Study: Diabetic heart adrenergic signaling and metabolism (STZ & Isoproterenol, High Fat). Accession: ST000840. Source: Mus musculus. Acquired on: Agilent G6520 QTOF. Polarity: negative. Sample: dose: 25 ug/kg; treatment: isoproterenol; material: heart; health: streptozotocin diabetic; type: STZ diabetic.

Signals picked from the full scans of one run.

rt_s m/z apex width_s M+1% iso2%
310 271.098 1.1e3 10 - -
310 176.038 1.0e3 16 - -
310 173.979 9.0e2 20 - -
311 978.950 4.1e3 11 - -
311 1051.035 1.5e3 64 - -
311 1088.644 9.6e2 46 - -
311 287.149 9.4e2 10 - -
311 820.539 8.0e2 17 - -
312 832.603 1.9e3 41 - -
312 737.512 1.9e3 96 - -
312 900.467 1.6e3 46 - -
312 301.081 1.1e3 23 - -
312 917.639 8.0e2 30 - -
313 995.560 1.3e3 41 - -
313 479.155 1.0e3 20 - -
313 465.135 8.4e2 16 - -
314 269.212 2.4e3 9 - -
315 212.059 1.7e3 57 - -
315 937.978 9.7e2 42 - -
315 280.374 8.2e2 7 - -
316 150.034 1.4e3 31 - -
316 289.049 9.7e2 10 - -
316 309.197 9.1e2 15 - -
317 183.130 2.2e3 19 - -
317 172.134 1.6e3 16 - -
318 833.605 9.4e2 31 - -
319 185.110 1.3e3 21 - -
319 287.152 1.0e3 7 - -
320 938.606 2.1e3 51 - -
320 455.109 1.2e3 29 - -
320 646.591 1.1e3 148 - -
320 738.516 1.1e3 51 - -
320 769.513 1.0e3 46 - -
320 518.127 1.0e3 22 - -
320 289.047 9.8e2 9 - -
321 496.146 1.9e3 26 34 -
321 149.039 1.4e3 43 - -
321 499.268 1.4e3 30 38 -
322 1048.606 8.9e2 35 - -
323 130.158 1.1e3 26 - -
